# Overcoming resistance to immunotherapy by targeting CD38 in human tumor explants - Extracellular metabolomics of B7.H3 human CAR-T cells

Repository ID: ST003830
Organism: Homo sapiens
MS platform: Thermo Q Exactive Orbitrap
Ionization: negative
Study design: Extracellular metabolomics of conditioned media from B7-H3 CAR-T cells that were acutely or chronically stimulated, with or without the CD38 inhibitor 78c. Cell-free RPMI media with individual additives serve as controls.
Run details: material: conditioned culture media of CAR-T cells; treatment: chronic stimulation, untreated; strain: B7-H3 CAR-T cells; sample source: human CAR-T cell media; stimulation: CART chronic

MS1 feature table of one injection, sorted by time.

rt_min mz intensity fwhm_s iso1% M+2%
2.33 253.046 9.3e5 18 - -
2.33 138.056 5.4e5 17 - -
2.33 136.053 4.6e5 9 - -
2.33 135.050 4.5e5 13 - -
2.35 144.045 8.5e5 10 - -
2.35 491.105 5.5e5 17 - -
2.37 115.003 2.8e5 25 - -
2.39 475.110 2.2e6 21 24 -
2.39 150.043 9.1e5 24 - -
2.39 145.014 5.8e5 13 - -
2.39 191.082 3.3e5 17 - -
2.41 149.035 2.4e6 25 8 -
2.41 259.033 7.6e5 24 13 -
2.41 123.045 5.6e5 9 - -
2.41 131.060 3.9e5 20 - -
2.41 108.045 2.8e5 25 - -
2.41 122.044 2.7e5 22 - -
2.41 497.091 2.7e5 16 - -
2.43 112.985 1.7e6 13 - -
2.43 229.022 3.5e5 24 - -
2.43 232.064 3.2e5 29 - -
2.44 176.071 1.8e6 24 12 -
2.44 199.007 1.4e6 14 - -
2.46 167.119 1.9e6 15 12 -
2.46 107.061 1.9e6 24 6 -
2.46 118.904 1.5e6 6 - -
2.46 167.046 6.0e5 27 - -
2.46 139.051 5.3e5 16 - -
2.46 137.108 3.1e5 16 - -
2.46 105.045 2.5e5 28 - -
2.48 125.024 2.4e6 12 8 -
2.48 174.056 1.4e6 12 8 -
2.48 152.035 4.4e5 18 - -
2.48 135.060 3.4e5 27 - -
2.50 184.097 4.2e5 31 - -
2.52 149.000 2.0e6 12 5 -
2.52 116.907 1.8e6 10 - -
2.52 118.904 1.7e6 7 - -
2.52 160.897 7.3e5 12 - -
2.52 184.025 4.2e5 14 - -
2.52 133.040 3.9e5 25 - -
2.52 179.011 2.6e5 9 - -
2.54 162.894 7.8e5 13 - -
2.54 113.024 5.5e5 12 - -
2.54 120.901 5.1e5 12 - -
2.54 135.052 3.5e5 9 - -
2.56 228.033 6.6e5 19 - -
2.56 138.019 3.5e5 23 - -
2.56 137.024 3.4e5 31 - -
2.60 123.056 2.4e6 16 7 -
2.60 171.012 1.8e6 13 10 5
2.60 232.924 4.9e5 15 - -
2.60 335.222 3.4e5 30 - -
2.60 206.082 2.8e5 39 - -
2.62 241.072 5.9e5 19 16 -
2.62 74.991 3.2e5 9 - -
2.62 92.021 2.9e5 10 - -
2.64 182.082 3.8e5 29 - -
2.66 272.882 4.5e5 52 - -
2.66 355.064 2.7e5 16 - -
2.70 194.905 2.4e6 52 - -
2.70 131.071 9.0e5 23 - -
2.70 165.055 6.8e5 17 - -
2.70 179.046 6.1e5 52 - -
2.70 83.014 5.2e5 9 - -
2.70 258.920 5.2e5 121 - -
2.70 195.905 3.9e5 39 - -
2.70 172.098 2.7e5 35 - -
2.72 129.019 1.6e6 22 - -
2.72 239.019 5.1e5 15 - -
2.72 393.041 4.7e5 13 - -
2.72 321.091 4.1e5 23 18 33
2.72 192.075 2.6e5 17 - -
2.72 291.991 2.5e5 23 - -
2.73 74.025 7.6e5 28 - -
2.75 214.048 4.3e5 24 - -
2.77 154.998 8.1e5 12 - -
2.77 200.092 5.0e5 31 - -
2.77 373.065 4.8e5 15 - -
2.77 151.040 2.6e5 32 - -
2.79 209.093 3.9e5 19 - -
2.81 154.051 1.3e6 21 10 -
2.83 155.035 2.8e6 12 8 -
2.83 109.040 9.5e5 21 10 7
2.83 212.056 4.9e5 23 - -
2.83 127.040 2.6e5 15 - -
2.83 204.051 2.6e5 19 - -
2.85 144.030 1.2e6 15 - -
2.85 220.064 5.3e5 22 - -
2.85 194.049 2.5e5 20 - -
2.87 158.082 2.1e6 25 8 -
2.87 139.007 1.9e6 13 - -
2.87 226.017 1.8e6 10 - -
2.87 242.012 1.1e6 14 14 -
2.87 84.009 7.5e5 22 - -
2.87 163.051 6.5e5 37 - -
2.87 217.035 4.4e5 15 - -
2.87 298.913 2.7e5 55 - -
2.87 454.089 2.7e5 21 - -
2.89 211.072 8.3e5 13 12 -
2.89 105.019 7.5e5 12 - -
2.89 193.062 5.7e5 22 - -
2.89 136.040 4.4e5 22 - -
2.89 241.119 3.4e5 30 - -
2.89 185.045 2.5e5 23 - -
2.91 109.029 7.0e5 12 - -
2.95 98.024 1.2e6 27 - -
2.95 87.008 1.2e6 12 - -
2.95 198.954 5.1e5 158 - -
2.95 72.009 3.3e5 10 - -
2.97 134.061 2.6e6 10 13 -
2.97 116.035 1.2e6 12 - -
2.97 209.045 7.1e5 20 16 -
2.99 122.032 1.2e6 5 - -
2.99 203.083 2.6e5 21 - -
3.00 153.067 9.1e5 30 10 -
3.00 144.045 7.4e5 16 - -
3.00 200.032 6.7e5 16 - -
3.00 137.035 6.2e5 24 - -
3.00 156.066 4.8e5 23 - -
3.00 247.045 3.1e5 15 - -
3.00 249.087 3.0e5 22 - -
3.00 128.017 2.8e5 28 - -
3.00 91.055 2.8e5 16 - -
3.00 297.025 2.6e5 12 - -
3.02 209.056 1.7e6 32 9 38
3.02 225.051 4.6e5 21 - -
3.02 191.046 3.9e5 31 - -
3.02 158.925 2.9e5 9 - -
3.02 199.108 2.5e5 18 - -
3.04 181.061 1.1e6 31 - -
3.04 188.035 9.3e5 15 - -
3.04 188.092 6.5e5 20 15 -
3.04 223.072 5.3e5 29 - -
3.04 123.902 3.9e5 35 - -
3.04 258.007 3.6e5 10 - -
3.04 247.028 3.2e5 8 - -
3.04 211.024 2.8e5 8 - -
3.04 197.009 2.7e5 10 - -
3.04 241.082 2.5e5 27 - -
3.06 423.122 1.8e6 24 22 -
3.06 357.061 4.5e5 16 28 -
3.06 172.025 3.9e5 15 - -
3.06 345.145 3.4e5 28 - -
3.06 190.054 2.9e5 18 - -
3.08 195.041 1.3e6 18 15 10
3.08 232.924 7.9e5 5 - -
3.08 165.078 5.8e5 14 - -
3.08 178.042 4.1e5 16 - -
3.08 165.019 4.1e5 27 - -
3.08 186.040 4.0e5 15 - -
3.08 203.001 2.9e5 14 - -
3.12 139.051 7.1e5 18 - -
3.12 320.125 3.4e5 23 - -
3.12 95.025 3.2e5 14 - -
3.12 293.106 3.0e5 17 27 -
3.14 245.092 3.9e5 21 - -
3.14 121.034 2.5e5 7 - -
3.16 328.151 1.3e6 30 - -
3.16 777.182 7.5e5 12 38 15
3.16 205.035 3.6e5 21 - -
3.16 803.175 2.7e5 7 - -
3.18 729.088 2.5e6 13 42 13
3.18 110.024 6.8e5 13 - -
3.18 88.264 5.3e5 15 - -
3.18 232.924 4.9e5 12 - -
3.18 365.081 3.7e5 21 - -
3.18 95.061 3.4e5 13 - -
3.18 189.040 3.2e5 14 - -
3.18 648.999 2.9e5 15 - -
3.18 79.957 2.6e5 17 - -
3.20 117.055 2.4e6 8 - -
3.20 682.209 7.2e5 15 34 -
3.20 161.045 5.2e5 21 - -
3.20 253.046 2.9e5 44 - -
3.22 154.014 2.2e6 12 6 -
3.22 353.066 1.3e6 15 19 -
3.22 177.018 3.8e5 13 - -
3.22 707.106 2.5e5 13 53 -
3.22 527.013 2.4e5 21 - -
3.23 356.047 2.3e6 15 11 -
3.23 176.038 1.7e6 20 - -
3.23 353.025 1.6e6 16 21 -
3.23 353.031 1.5e6 15 20 -
3.23 125.035 1.3e6 12 - -
3.23 198.040 1.0e6 17 - -
3.23 415.023 6.4e5 16 21 -
3.23 391.004 5.3e5 18 33 -
3.23 256.045 3.9e5 22 - -
3.23 132.056 3.8e5 8 - -
3.23 214.035 3.4e5 22 - -
3.23 526.185 3.2e5 37 - -
3.23 166.051 2.9e5 40 - -
3.23 285.025 2.7e5 12 - -
3.25 705.160 1.3e6 14 37 -
3.25 353.013 4.4e5 15 - -
3.27 83.014 1.8e6 10 - -
3.27 226.017 2.9e5 13 - -
3.29 379.142 5.4e5 34 - -
3.33 189.067 1.3e6 30 20 -
3.33 242.012 6.2e5 14 - -
3.33 300.108 2.7e5 20 - -
3.35 257.030 8.0e5 16 12 -
3.35 369.043 2.9e5 27 - -
3.37 144.066 5.5e5 27 - -
3.39 166.998 1.9e6 14 7 -
3.39 257.114 8.0e5 24 - -
3.39 203.001 3.0e5 15 - -
3.41 223.024 4.5e5 24 - -
3.43 135.030 1.0e6 12 - -
3.43 117.019 6.8e5 16 - -
3.43 133.041 6.1e5 24 - -
3.43 264.087 5.6e5 21 16 -
3.45 161.009 4.1e5 12 - -
3.45 71.014 2.9e5 65 - -
3.49 100.985 1.3e6 248 - -
3.49 232.064 5.1e5 24 17 -
3.49 124.991 5.0e5 12 - -
3.49 168.030 3.7e5 20 - -
3.49 310.901 2.6e5 13 - -
3.49 292.891 2.6e5 15 - -
3.49 370.868 2.5e5 15 - -
3.51 217.035 1.9e6 15 10 -
3.51 232.924 9.1e5 15 - -
3.51 154.947 6.2e5 20 - -
3.52 121.052 4.4e5 15 - -
3.54 193.061 9.2e5 29 10 -
3.54 284.041 4.8e5 19 - -
3.54 163.062 4.3e5 16 - -
3.54 188.002 4.3e5 19 - -
3.54 139.076 3.0e5 14 - -
3.56 210.088 5.1e5 34 - -
3.56 167.046 4.4e5 19 - -
3.58 200.056 5.7e5 29 - -
3.60 107.061 5.1e5 19 - -
3.60 95.061 3.4e5 19 - -
3.62 87.045 2.0e6 20 5 -
3.62 147.066 3.3e5 21 - -
3.62 147.030 2.5e5 26 - -
3.64 255.088 1.4e6 21 13 -
3.64 106.041 1.3e6 63 - -
3.64 107.036 1.2e6 22 - -
3.64 132.056 8.1e5 7 - -
3.64 145.052 7.3e5 13 - -
3.64 225.051 6.4e5 24 15 -
3.64 126.019 5.2e5 31 - -
3.64 203.019 5.2e5 20 - -
3.64 255.098 4.8e5 24 - -
3.64 131.036 4.7e5 42 - -
3.64 281.089 4.5e5 17 - -
3.64 148.051 4.5e5 15 - -
3.64 171.067 3.6e5 16 - -
3.64 165.055 3.6e5 20 - -
3.64 130.041 2.9e5 16 - -
3.64 157.052 2.8e5 20 - -
3.64 118.041 2.7e5 21 - -
3.64 133.052 2.6e5 15 - -
3.66 151.051 1.5e6 71 - -
3.66 243.050 6.1e5 21 - -
3.66 299.040 2.8e5 23 - -
3.66 313.056 2.6e5 22 - -
3.68 111.056 6.3e5 14 - -
3.70 145.014 1.6e6 32 7 -
3.70 178.548 4.0e5 22 - -
3.72 232.924 8.2e5 5 - -
3.74 138.056 9.0e5 24 9 -
3.74 149.047 4.1e5 19 - -
3.74 345.126 4.0e5 12 - -
3.76 211.072 1.8e6 17 11 -
3.76 194.045 1.3e6 17 10 -
3.76 109.040 9.1e5 53 - -
3.76 122.061 3.4e5 16 - -
3.76 158.028 2.7e5 24 - -
3.78 178.047 2.1e6 28 - -
3.78 204.033 1.6e6 20 - -
3.78 166.051 1.5e6 16 - -
3.78 177.022 1.3e6 21 - -
3.78 124.004 1.0e6 14 - -
3.78 248.997 5.7e5 17 - -
3.78 126.056 4.8e5 24 - -
3.78 221.030 3.9e5 29 - -
3.78 350.017 3.0e5 13 - -
3.78 190.048 2.9e5 14 - -
3.80 227.997 2.5e6 15 9 5
3.80 101.024 2.5e6 13 5 -
3.80 203.002 6.0e5 14 - -
3.81 73.029 6.7e5 12 - -
3.81 133.991 3.7e5 15 - -
3.83 115.003 6.6e5 30 - -
3.83 247.045 4.1e5 27 - -
3.83 128.017 3.2e5 23 - -
3.85 228.051 9.0e5 34 11 -
3.85 125.035 5.9e5 20 - -
3.85 251.912 3.3e5 17 - -
3.87 99.009 2.0e6 12 4 -
3.87 185.009 7.7e5 17 - -
3.87 194.049 5.1e5 21 - -
3.87 145.052 4.1e5 16 - -
3.87 121.052 3.5e5 14 - -
3.87 204.051 2.7e5 28 - -
3.89 357.101 1.9e6 30 18 5
3.89 174.077 3.0e5 25 - -
3.91 218.066 5.4e5 14 - -
3.91 153.030 3.6e5 17 - -
3.91 213.051 3.1e5 21 - -
3.93 164.035 4.0e5 25 - -
3.93 277.056 2.6e5 23 - -
3.95 199.024 6.5e5 22 - -
3.95 295.039 4.9e5 25 19 -
3.97 232.924 7.7e5 13 - -
3.97 171.012 7.4e5 6 - -
3.97 224.020 5.9e5 13 - -
3.97 370.868 3.0e5 9 - -
3.99 157.077 8.8e5 32 - -
3.99 180.030 6.8e5 25 - -
3.99 136.040 4.7e5 32 - -
3.99 192.033 3.4e5 36 - -
4.01 333.091 1.8e6 35 19 -
4.01 169.061 1.7e6 31 - -
4.01 182.045 6.9e5 39 - -
4.01 247.033 5.8e5 29 - -
4.01 225.088 3.6e5 46 - -
4.01 196.025 3.4e5 29 - -
4.03 355.073 5.1e5 25 18 -
4.03 241.046 3.4e5 23 - -
4.03 252.087 3.1e5 27 - -
4.05 154.070 1.7e6 30 10 -
4.05 429.027 3.5e5 21 - -
4.07 245.030 2.2e6 20 10 -
4.07 512.134 1.1e6 23 - -
4.07 589.161 9.4e5 25 32 -
4.07 227.067 5.6e5 43 - -
4.07 222.077 5.5e5 25 - -
4.07 124.040 4.3e5 182 - -
4.07 122.048 3.0e5 24 - -
4.08 188.092 3.9e5 34 - -
4.08 258.061 3.7e5 38 - -
4.10 212.002 2.0e6 15 9 -
4.10 76.970 1.7e6 144 - -
4.10 186.040 6.3e5 23 - -
4.10 229.082 5.0e5 36 - -
4.10 354.987 4.5e5 22 22 -
4.10 135.031 4.0e5 16 - -
4.10 533.112 2.8e5 20 - -
4.10 108.033 2.4e5 31 - -
4.12 249.062 2.2e6 15 12 -
4.12 152.035 5.8e5 27 - -
4.12 93.046 2.5e5 28 - -
4.14 115.040 1.7e6 17 7 -
4.14 133.040 5.8e5 36 - -
4.16 183.077 2.4e6 33 10 -
4.16 127.003 1.7e6 23 - -
4.16 96.977 8.4e5 226 - -
4.16 158.045 8.1e5 24 - -
4.16 486.136 6.9e5 13 24 -
4.16 479.196 6.5e5 47 26 -
4.16 181.995 5.6e5 15 - -
4.18 87.008 2.0e6 5 - -
4.18 437.013 3.9e5 27 - -
4.18 383.091 3.9e5 37 - -
4.18 198.040 3.7e5 35 - -
4.20 115.040 1.3e6 12 9 -
4.20 513.136 2.6e5 22 - -
4.20 194.041 2.5e5 24 - -
4.22 256.093 3.2e5 17 - -
4.24 161.045 7.1e5 29 - -
4.24 112.040 5.4e5 48 - -
4.24 122.044 3.9e5 29 - -
4.24 257.981 3.1e5 25 - -
4.26 311.040 2.9e5 14 - -
4.26 396.959 2.8e5 23 - -
4.28 154.998 1.5e6 17 9 -
4.28 232.924 1.4e6 7 - -
4.28 353.049 1.1e6 5 - -
4.28 285.024 1.1e6 18 - -
4.28 242.012 1.1e6 16 12 -
4.28 154.947 9.1e5 5 - -
4.28 291.089 7.4e5 9 - -
4.28 257.030 6.4e5 24 - -
4.28 241.035 5.5e5 21 - -
4.28 131.071 4.3e5 30 - -
4.28 158.082 2.8e5 37 - -
4.28 290.092 2.7e5 7 - -
4.28 173.957 2.6e5 7 - -
4.30 134.061 1.0e6 23 - -
4.30 103.003 1.0e6 20 - -
4.30 153.990 4.3e5 17 - -
4.30 360.156 3.0e5 46 - -
4.32 389.090 9.1e5 25 - -
4.32 238.035 2.5e5 30 - -
4.33 75.009 2.0e6 18 - -
4.33 179.054 1.4e6 22 - -
4.33 306.985 3.8e5 23 - -
4.33 297.084 2.8e5 38 - -
4.33 629.154 2.8e5 18 - -
4.33 301.056 2.5e5 24 - -
4.35 111.008 2.3e6 9 7 -
4.35 463.117 7.4e5 36 28 -
4.37 141.067 1.7e6 16 - -
4.37 685.203 4.4e5 30 - -
